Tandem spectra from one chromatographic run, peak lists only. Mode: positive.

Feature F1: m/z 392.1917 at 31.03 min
100.045 (100), 100.111 (5), 109.099 (12), 112.993 (34), 113.027 (7), 159.123 (11), 164.033 (7), 170.928 (11), 190.979 (4), 203.126 (49), 217.111 (4), 220.258 (4), 226.897 (16), 230.042 (14), 230.839 (10), 242.935 (11), 242.973 (4), 258.865 (52), 270.853 (12), 276.239 (5), 280.897 (5), 312.164 (4), 319.858 (4), 352.274 (25)

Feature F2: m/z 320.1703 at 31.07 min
100.047 (100), 100.121 (9), 101.049 (71), 101.104 (11), 101.878 (15), 109.099 (11), 109.132 (10), 112.945 (39), 113.058 (55), 118.075 (24), 120.955 (21), 125.052 (40), 141.012 (23), 158.109 (67), 158.157 (13), 159.894 (58), 162.922 (38), 172.929 (18), 172.985 (8), 183.915 (12), 188.916 (10), 190.932 (46), 197.876 (10), 202.912 (25), 204.895 (15), 217.152 (9), 219.005 (15), 307.777 (10)

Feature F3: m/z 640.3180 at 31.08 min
100.047 (100), 100.139 (10), 101.049 (8), 120.073 (20), 126.050 (8), 129.039 (15), 129.097 (15), 131.076 (11), 136.071 (25), 141.008 (15), 143.114 (20), 191.898 (6), 191.931 (5), 199.122 (19), 239.085 (3), 304.870 (7), 353.114 (6), 354.126 (3), 357.157 (9), 366.138 (20), 399.136 (5), 411.126 (5), 411.182 (3), 439.217 (7), 445.135 (11), 573.252 (5), 573.917 (6), 595.267 (6)

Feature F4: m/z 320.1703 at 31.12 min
100.047 (100), 100.111 (4), 107.077 (4), 121.061 (7), 122.939 (6), 125.054 (17), 125.079 (8), 131.090 (5), 140.908 (14), 143.026 (2), 144.912 (12), 144.954 (5), 145.039 (4), 146.914 (7), 176.879 (3), 176.907 (4), 199.001 (49), 199.100 (3), 199.186 (2), 200.912 (6), 202.905 (11), 211.046 (4), 212.078 (3), 213.025 (13), 213.053 (7), 240.851 (5)

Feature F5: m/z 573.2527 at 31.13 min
123.042 (1), 133.090 (2), 158.099 (2), 165.968 (2), 169.084 (2), 209.065 (1), 215.056 (1), 253.102 (1), 263.021 (3), 271.110 (3), 325.129 (2), 326.129 (3), 335.142 (2), 343.136 (25), 344.138 (12), 376.108 (2), 384.136 (2), 397.787 (1), 459.229 (1), 486.218 (1), 501.227 (10), 502.232 (7), 503.004 (1), 503.237 (1), 522.208 (1), 569.641 (1), 570.113 (1), 573.250 (100)

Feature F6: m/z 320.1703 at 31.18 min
100.050 (100), 100.860 (9), 101.048 (14), 128.995 (21), 130.958 (28), 136.932 (13), 140.916 (21), 149.055 (32), 149.142 (6), 153.069 (66), 155.142 (8), 160.900 (46), 168.097 (16), 173.101 (21), 174.997 (10), 189.087 (37), 192.923 (8), 202.902 (23), 231.034 (5), 233.886 (14), 260.046 (10), 263.019 (4), 265.746 (6), 281.012 (5), 284.806 (4), 305.814 (5)

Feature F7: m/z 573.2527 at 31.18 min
109.099 (3), 125.061 (2), 161.093 (3), 187.126 (1), 229.107 (2), 253.108 (5), 259.107 (2), 271.111 (4), 272.111 (1), 274.883 (2), 325.106 (4), 327.133 (2), 343.137 (31), 343.372 (1), 344.042 (1), 344.137 (5), 345.153 (1), 382.836 (1), 413.322 (3), 471.175 (1), 485.200 (6), 486.209 (1), 501.228 (8), 502.236 (4), 503.224 (1), 503.435 (1), 505.330 (1), 573.251 (100)

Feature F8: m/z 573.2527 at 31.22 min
101.062 (3), 165.109 (1), 183.090 (1), 224.178 (2), 229.105 (2), 230.902 (1), 233.061 (3), 253.107 (6), 271.114 (15), 290.118 (1), 291.131 (1), 325.126 (3), 343.133 (32), 344.136 (5), 385.168 (1), 394.886 (1), 399.972 (1), 402.090 (1), 485.193 (5), 486.197 (2), 500.975 (1), 501.230 (28), 501.381 (1), 502.231 (5), 503.254 (1), 557.211 (1), 570.393 (1), 573.251 (100)

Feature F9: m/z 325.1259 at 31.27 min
102.086 (42), 103.123 (7), 105.135 (9), 112.109 (19), 112.130 (14), 123.957 (14), 134.914 (20), 142.915 (7), 153.000 (10), 154.969 (26), 157.061 (8), 166.949 (30), 176.891 (17), 178.907 (14), 184.891 (8), 195.020 (7), 200.919 (42), 202.910 (100), 204.921 (34), 205.027 (16), 211.020 (7), 220.906 (7), 230.911 (8), 263.869 (7), 265.159 (7), 298.096 (8), 300.304 (7)

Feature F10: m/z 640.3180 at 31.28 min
100.050 (100), 101.042 (12), 105.051 (11), 129.010 (16), 143.072 (49), 149.101 (11), 167.040 (15), 169.055 (12), 209.079 (7), 213.121 (6), 217.083 (28), 218.085 (16), 251.053 (6), 271.107 (11), 281.075 (10), 287.149 (5), 308.076 (6), 318.080 (23), 335.155 (12), 343.134 (27), 344.160 (9), 371.097 (10), 420.864 (7), 474.767 (7), 485.295 (15), 513.253 (7), 573.258 (9), 575.248 (8)

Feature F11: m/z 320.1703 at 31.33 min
100.047 (100), 100.111 (6), 101.980 (6), 108.018 (6), 121.105 (27), 125.061 (37), 127.015 (22), 128.959 (12), 129.881 (10), 142.905 (12), 147.114 (12), 147.146 (4), 149.011 (9), 154.950 (3), 156.964 (7), 158.088 (3), 165.146 (18), 168.986 (3), 169.032 (5), 171.912 (4), 173.069 (9), 184.892 (9), 185.939 (15), 187.866 (9), 202.904 (6), 204.910 (5), 237.007 (4), 239.922 (3)

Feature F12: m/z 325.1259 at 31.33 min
103.017 (7), 105.071 (18), 107.918 (100), 108.046 (6), 108.065 (3), 108.130 (2), 109.061 (4), 109.095 (8), 114.914 (5), 115.042 (9), 119.084 (28), 123.043 (20), 134.878 (13), 140.949 (7), 150.097 (7), 150.135 (6), 156.932 (4), 164.911 (4), 201.054 (2), 202.918 (3), 215.823 (14), 220.913 (4), 223.069 (19), 224.017 (2), 227.085 (16), 227.869 (10), 228.833 (7), 246.881 (18)

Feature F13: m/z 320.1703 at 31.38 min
100.048 (100), 100.139 (5), 101.054 (18), 102.978 (4), 109.845 (2), 111.086 (10), 125.057 (22), 132.887 (5), 132.921 (3), 145.019 (9), 146.923 (11), 155.066 (4), 161.027 (8), 162.961 (6), 171.061 (4), 184.898 (4), 186.931 (8), 202.909 (15), 215.858 (3), 215.941 (2), 218.109 (5), 220.928 (17), 221.275 (3), 271.053 (4), 274.835 (7)

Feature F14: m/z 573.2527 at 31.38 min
127.069 (1), 187.111 (2), 213.114 (1), 231.122 (2), 254.112 (1), 255.086 (5), 269.076 (1), 271.117 (3), 272.113 (2), 281.073 (1), 287.098 (1), 299.129 (1), 343.138 (26), 344.140 (5), 346.136 (1), 347.172 (1), 350.822 (1), 430.200 (1), 441.166 (2), 458.188 (1), 467.221 (1), 476.705 (1), 485.185 (3), 495.225 (3), 501.233 (11), 502.234 (2), 555.220 (2), 573.251 (100)

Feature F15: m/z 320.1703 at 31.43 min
100.048 (100), 100.129 (7), 101.042 (22), 101.097 (8), 105.067 (32), 119.943 (7), 125.060 (60), 130.990 (5), 136.015 (7), 139.012 (4), 140.968 (8), 156.883 (17), 160.994 (44), 170.913 (6), 172.872 (18), 172.929 (21), 172.998 (36), 175.949 (4), 184.095 (19), 184.895 (61), 188.046 (6), 190.848 (6), 202.914 (11), 220.144 (5), 244.251 (4), 250.221 (6), 256.833 (21), 276.822 (9)

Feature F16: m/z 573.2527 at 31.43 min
103.038 (3), 181.035 (1), 182.056 (2), 197.080 (3), 213.091 (3), 217.097 (2), 253.102 (1), 254.108 (2), 264.081 (1), 269.117 (1), 271.124 (2), 293.085 (1), 326.135 (2), 343.134 (42), 344.142 (8), 345.149 (5), 345.215 (1), 363.114 (2), 378.047 (2), 397.685 (1), 415.183 (2), 457.192 (1), 485.198 (4), 501.231 (18), 502.242 (2), 518.206 (1), 535.163 (3), 573.253 (100)

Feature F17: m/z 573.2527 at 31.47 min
131.080 (1), 209.129 (1), 227.085 (1), 235.107 (3), 267.083 (1), 271.110 (5), 286.804 (1), 325.123 (4), 327.382 (2), 343.140 (25), 344.137 (9), 355.061 (1), 413.164 (1), 413.231 (1), 420.762 (1), 429.207 (3), 443.227 (1), 475.170 (1), 485.198 (3), 486.174 (1), 490.335 (1), 501.226 (11), 502.237 (5), 502.966 (1), 503.122 (1), 545.241 (1), 571.130 (3), 573.252 (100)

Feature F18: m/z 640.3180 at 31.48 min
100.048 (100), 100.117 (3), 101.049 (12), 109.028 (3), 120.082 (14), 137.071 (4), 141.066 (7), 210.037 (4), 249.050 (2), 266.089 (4), 276.884 (4), 349.153 (2), 359.135 (2), 375.112 (2), 393.350 (2), 420.181 (5), 507.198 (2), 508.122 (10), 548.034 (5), 553.295 (7), 560.971 (3), 563.380 (11), 573.250 (3), 575.213 (8), 585.241 (3), 613.237 (8), 616.874 (2), 633.200 (3)

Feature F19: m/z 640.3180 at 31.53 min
100.003 (6), 100.046 (100), 100.094 (11), 100.984 (4), 101.059 (5), 101.131 (11), 120.075 (6), 129.103 (18), 171.070 (6), 187.094 (5), 189.056 (17), 216.897 (5), 276.153 (7), 304.855 (5), 318.243 (7), 323.261 (10), 343.132 (26), 417.840 (4), 420.157 (9), 435.895 (7), 440.160 (6), 465.211 (11), 527.242 (21), 550.267 (7), 550.343 (5), 553.183 (27), 565.135 (9), 581.168 (6)

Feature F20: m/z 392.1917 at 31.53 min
100.048 (100), 100.114 (4), 101.006 (5), 105.071 (13), 115.982 (2), 130.062 (6), 145.014 (8), 170.069 (8), 173.082 (3), 176.221 (8), 186.913 (14), 193.055 (16), 193.097 (23), 200.859 (4), 201.144 (22), 215.859 (7), 227.885 (3), 232.911 (18), 234.101 (3), 234.129 (6), 253.105 (4), 278.961 (5), 279.008 (4), 287.357 (3), 300.152 (2), 300.215 (5), 302.831 (5), 367.709 (3)

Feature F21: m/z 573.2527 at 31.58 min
143.107 (1), 182.092 (2), 208.973 (2), 213.071 (2), 237.068 (2), 251.079 (1), 271.118 (8), 325.122 (1), 343.135 (37), 343.273 (1), 344.137 (10), 345.140 (4), 378.762 (1), 403.184 (2), 413.190 (3), 429.221 (1), 485.188 (2), 489.869 (1), 501.224 (12), 502.224 (3), 503.234 (3), 573.250 (100)

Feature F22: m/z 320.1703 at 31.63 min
100.049 (100), 101.062 (11), 112.980 (4), 113.121 (4), 116.940 (5), 125.024 (9), 127.064 (16), 130.981 (4), 136.908 (4), 148.104 (8), 164.909 (28), 171.060 (11), 172.073 (26), 178.883 (24), 188.925 (7), 195.108 (21), 195.909 (5), 202.912 (15), 203.035 (25), 203.202 (5), 248.090 (4), 318.308 (16)

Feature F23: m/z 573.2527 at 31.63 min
115.070 (2), 135.116 (3), 181.078 (2), 196.101 (1), 225.051 (2), 225.085 (2), 269.110 (1), 271.112 (9), 272.113 (2), 286.135 (3), 325.120 (1), 341.120 (1), 343.135 (39), 343.255 (1), 344.137 (2), 367.058 (1), 421.894 (1), 433.691 (1), 485.172 (4), 501.233 (8), 501.815 (1), 501.912 (1), 502.225 (2), 503.233 (3), 525.922 (1), 573.253 (100)

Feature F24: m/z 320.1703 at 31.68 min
100.048 (100), 100.903 (6), 108.954 (9), 110.035 (4), 125.060 (24), 129.899 (13), 136.038 (4), 140.917 (2), 146.949 (5), 170.936 (3), 189.868 (10), 202.911 (22), 247.112 (5), 270.932 (3)

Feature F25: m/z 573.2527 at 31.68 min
143.087 (1), 147.078 (1), 183.144 (1), 274.993 (1), 289.134 (2), 325.121 (3), 326.136 (1), 329.195 (1), 343.136 (34), 343.224 (1), 344.148 (8), 345.158 (1), 362.848 (1), 386.789 (1), 413.186 (1), 426.745 (1), 429.195 (1), 485.199 (2), 486.197 (2), 501.230 (12), 502.235 (6), 503.237 (2), 504.237 (1), 529.244 (1), 543.108 (1), 573.254 (100)

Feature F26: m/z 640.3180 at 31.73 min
100.045 (100), 100.971 (4), 119.079 (4), 127.038 (9), 129.106 (5), 143.063 (7), 145.097 (21), 179.102 (10), 221.998 (8), 223.092 (6), 224.064 (7), 253.113 (17), 274.155 (5), 282.323 (4), 318.298 (2), 326.164 (4), 368.987 (8), 380.129 (5), 403.229 (12), 533.281 (12), 539.240 (3), 548.867 (3), 563.363 (3), 563.610 (2), 573.247 (6), 573.791 (4), 584.722 (2), 623.296 (12)

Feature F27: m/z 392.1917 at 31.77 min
100.046 (100), 108.075 (22), 109.911 (6), 117.049 (37), 124.008 (6), 142.035 (6), 143.080 (17), 144.052 (13), 146.963 (9), 147.018 (7), 147.045 (8), 156.961 (6), 169.111 (12), 174.978 (7), 201.950 (23), 210.065 (9), 210.877 (37), 210.974 (5), 216.892 (26), 233.178 (12), 275.282 (5), 277.169 (8), 282.143 (5), 282.830 (18), 296.034 (7), 321.388 (6), 337.172 (33), 376.438 (5)

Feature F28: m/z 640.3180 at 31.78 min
100.045 (100), 100.104 (5), 101.044 (11), 143.068 (10), 143.104 (5), 153.079 (19), 160.994 (12), 164.831 (9), 187.073 (6), 253.052 (8), 274.082 (5), 296.864 (5), 325.137 (9), 339.139 (11), 347.916 (4), 351.148 (4), 409.168 (6), 449.203 (5), 460.056 (7), 490.738 (4), 513.228 (5), 549.193 (7), 554.272 (8), 561.344 (6), 563.363 (7), 573.224 (20), 574.260 (4), 619.848 (5)

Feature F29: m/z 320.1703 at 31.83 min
100.045 (100), 101.042 (16), 101.059 (10), 102.064 (3), 122.058 (27), 125.061 (6), 125.941 (25), 126.077 (3), 126.905 (19), 135.096 (2), 141.932 (3), 144.916 (7), 146.149 (10), 158.896 (2), 160.079 (12), 166.998 (11), 173.059 (16), 173.124 (2), 176.101 (6), 200.251 (2), 201.090 (3), 202.907 (10), 240.844 (4), 249.892 (2), 268.141 (4), 295.970 (2), 314.972 (2)

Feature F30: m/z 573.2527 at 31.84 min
101.056 (2), 115.070 (2), 123.012 (1), 143.108 (1), 167.069 (1), 181.051 (1), 197.077 (2), 217.103 (3), 249.103 (2), 253.097 (1), 271.118 (6), 272.108 (1), 318.171 (1), 325.131 (1), 342.167 (2), 343.136 (29), 344.138 (9), 345.100 (1), 412.157 (2), 436.117 (1), 457.189 (1), 458.193 (1), 485.201 (1), 501.232 (7), 501.334 (1), 502.239 (5), 503.242 (2), 573.251 (100)

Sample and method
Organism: Homo sapiens
Instrument: 6530 QTOF
Time: 3 h
Project: sildenafil human invitro metabolites as time
Keywords: sildenafil, metabolism
